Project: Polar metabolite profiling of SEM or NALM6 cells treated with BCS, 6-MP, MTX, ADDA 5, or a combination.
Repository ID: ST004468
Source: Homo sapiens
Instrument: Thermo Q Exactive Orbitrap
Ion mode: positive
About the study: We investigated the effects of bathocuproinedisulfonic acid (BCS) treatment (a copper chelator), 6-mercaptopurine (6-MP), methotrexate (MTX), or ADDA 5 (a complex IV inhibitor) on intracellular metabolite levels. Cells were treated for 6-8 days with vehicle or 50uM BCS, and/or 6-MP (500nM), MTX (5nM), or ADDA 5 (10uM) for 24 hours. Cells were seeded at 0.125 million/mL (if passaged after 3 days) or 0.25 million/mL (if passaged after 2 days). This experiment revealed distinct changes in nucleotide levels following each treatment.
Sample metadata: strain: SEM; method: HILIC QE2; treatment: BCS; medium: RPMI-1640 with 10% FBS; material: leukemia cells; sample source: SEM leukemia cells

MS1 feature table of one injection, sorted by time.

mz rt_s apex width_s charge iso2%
341.047 444 2.8e5 19 - -
438.124 444 2.5e5 10 - -
383.054 444 2.5e5 16 - -
554.106 444 2.2e5 25 - -
133.079 444 1.6e5 155 - -
311.087 444 1.5e5 56 - -
352.320 444 1.2e5 16 - -
174.076 446 6.6e5 70 - -
113.035 446 5.8e5 12 - -
228.050 446 5.7e5 18 - -
136.112 446 2.5e5 220 - -
279.058 446 2.1e5 26 - -
388.086 446 1.6e5 37 - -
421.335 446 1.4e5 51 - -
281.139 446 1.1e5 18 - -
131.082 446 1.1e5 19 - -
379.106 447 6.6e5 21 - -
141.018 447 4.7e5 25 - -
786.163 447 4.5e5 13 1 -
333.129 447 3.6e5 32 - -
150.128 447 2.8e5 139 - -
228.062 447 2.6e5 13 - -
95.024 447 2.5e5 12 - -
421.037 447 2.0e5 15 - -
199.060 447 1.5e5 25 - -
191.034 447 1.4e5 9 - -
73.028 447 1.3e5 25 - -
344.058 449 6.7e5 31 - -
143.034 449 3.3e5 40 - -
170.081 449 3.0e5 19 - -
188.092 449 2.3e5 29 - -
189.123 449 1.9e5 12 - -
163.039 449 1.9e5 18 - -
123.100 449 1.9e5 65 - -
179.034 449 1.7e5 25 - -
367.049 449 1.6e5 25 - -
260.087 449 1.6e5 10 - -
125.023 449 1.5e5 34 - -
151.097 449 1.1e5 12 - -
410.010 449 1.1e5 12 - -
147.044 450 1.1e6 16 1 34
169.061 450 8.2e5 22 - -
142.096 450 7.4e5 16 - -
183.029 450 6.6e5 19 - -
155.034 450 5.6e5 21 - -
113.023 450 5.0e5 25 - -
381.045 450 3.8e5 13 - -
555.112 450 2.7e5 16 - -
450.170 450 2.7e5 12 - -
308.133 450 2.4e5 21 - -
91.054 450 1.8e5 15 - -
181.050 450 1.8e5 23 - -
194.113 450 1.6e5 9 - -
485.070 450 1.4e5 9 - -
164.143 450 1.2e5 43 - -
428.093 450 1.2e5 15 - -
203.055 450 1.2e5 21 - -
307.039 450 1.1e5 7 - -
142.086 450 1.0e5 9 - -
191.105 452 1.0e6 9 - -
212.103 452 9.0e5 16 - -
209.044 452 8.0e5 25 1 -
221.113 452 6.0e5 68 - -
129.064 452 5.4e5 15 - -
173.081 452 5.3e5 15 - -
118.065 452 4.6e5 18 - -
173.045 452 4.2e5 22 - -
185.045 452 3.4e5 28 - -
87.044 452 3.1e5 19 - -
321.129 452 3.0e5 22 - -
279.071 452 2.9e5 28 - -
547.127 452 2.2e5 15 - -
229.154 452 1.9e5 15 - -
97.028 452 1.8e5 18 - -
117.102 452 1.7e5 29 - -
267.047 452 1.4e5 22 - -
126.073 452 1.4e5 10 - -
221.065 452 1.4e5 10 - -
144.096 453 5.5e5 13 - -
124.085 453 4.4e5 13 - -
138.055 453 3.2e5 53 - -
318.118 453 3.0e5 23 - -
129.092 453 2.8e5 13 - -
155.071 453 1.9e5 12 - -
160.097 453 1.9e5 13 - -
121.065 453 1.8e5 7 - -
137.060 453 1.6e5 12 - -
499.067 453 1.6e5 12 - -
71.013 453 1.5e5 15 - -
98.078 453 1.2e5 7 - -
122.096 455 1.1e6 88 - -
301.031 455 3.1e5 21 - -
453.173 455 2.7e5 13 - -
399.146 455 2.6e5 13 - -
409.117 456 3.7e5 43 - -
289.072 456 2.9e5 29 - -
389.119 456 2.7e5 34 - -
263.095 456 1.9e5 26 - -
377.088 456 1.8e5 15 - -
399.070 456 1.7e5 12 - -
134.081 456 1.6e5 24 - -
294.117 456 1.2e5 28 - -
252.097 456 9.6e4 21 - -
201.051 458 9.6e5 19 - -
150.076 458 5.4e5 22 - -
301.053 458 2.7e5 37 - -
220.101 458 2.2e5 21 - -
326.084 458 1.7e5 19 - -
96.044 458 1.0e5 15 - -
390.120 459 3.1e5 28 - -
383.137 459 2.9e5 25 - -
663.453 459 2.4e5 103 - -
208.103 459 2.3e5 15 - -
366.139 459 2.0e5 26 - -
191.164 459 1.5e5 157 - -
786.598 459 1.4e5 43 - -
89.060 459 1.0e5 13 - -
225.072 461 8.1e5 40 - -
261.060 461 5.2e5 34 - -
302.086 461 4.7e5 40 - -
304.102 461 2.6e5 46 - -
168.066 461 2.5e5 70 - -
580.068 461 1.6e5 22 - -
553.124 461 1.5e5 24 - -
198.185 461 1.5e5 60 - -
127.039 461 1.5e5 37 - -
152.057 461 1.5e5 25 - -
228.058 461 1.4e5 12 - -
308.037 461 1.1e5 12 - -
183.040 461 1.0e5 12 - -
258.060 462 1.1e6 28 1 -
252.108 462 7.0e5 69 - -
251.095 462 5.0e5 78 - -
426.124 462 2.8e5 24 - -
160.133 462 2.1e5 18 - -
276.107 462 2.0e5 38 - -
310.111 462 1.5e5 84 - -
217.071 462 1.4e5 15 - -
329.047 463 4.5e5 19 - -
291.118 463 3.3e5 60 - -
148.097 463 3.0e5 13 - -
240.050 463 2.7e5 41 - -
233.113 463 2.3e5 56 - -
338.044 463 1.4e5 23 - -
117.018 463 1.3e5 37 - -
286.054 465 4.3e5 19 - -
198.076 465 2.2e5 25 - -
209.049 465 2.2e5 50 - -
789.617 465 2.0e5 60 - -
130.086 465 1.2e5 22 - -
445.977 465 1.2e5 31 - -
196.028 465 8.9e4 18 - -
317.097 466 6.1e5 34 - -
171.040 466 4.9e5 54 - -
313.103 466 2.1e5 92 - -
365.091 466 1.6e5 40 - -
246.108 466 1.1e5 13 - -
126.055 468 5.5e5 34 - -
196.060 468 4.4e5 56 - -
299.087 468 3.6e5 26 - -
316.113 468 1.8e5 70 - -
172.133 468 1.4e5 63 - -
352.123 468 1.2e5 35 - -
384.103 468 1.2e5 32 - -
284.076 468 9.1e4 16 - -
290.087 469 7.9e5 28 1 -
242.066 469 7.1e5 24 - -
246.001 469 4.5e5 31 - -
337.031 469 2.9e5 31 - -
296.072 469 1.7e5 25 - -
381.090 469 1.5e5 18 - -
347.058 469 1.4e5 12 - -
371.093 469 1.3e5 24 - -
302.136 469 1.3e5 12 - -
138.076 469 1.2e5 26 - -
402.102 469 1.1e5 7 - -
212.165 469 9.6e4 12 - -
89.035 471 8.0e5 21 - -
319.113 471 5.7e5 25 - -
327.103 471 5.3e5 29 - -
400.098 471 3.2e5 12 - -
257.027 471 2.4e5 16 - -
334.053 471 2.3e5 15 - -
110.024 471 2.0e5 65 - -
415.155 471 1.9e5 16 - -
270.102 471 1.8e5 67 - -
232.031 471 1.4e5 21 - -
352.320 471 1.3e5 31 - -
327.081 471 1.1e5 10 - -
213.048 471 8.8e4 7 - -
415.080 472 6.6e5 35 - -
379.087 472 3.6e5 19 - -
191.038 472 1.9e5 41 - -
401.069 472 1.8e5 32 - -
231.061 472 1.8e5 24 - -
204.050 472 1.7e5 29 - -
317.047 472 1.6e5 53 - -
339.080 472 1.6e5 26 - -
172.024 472 1.6e5 21 - -
434.093 472 1.3e5 18 - -
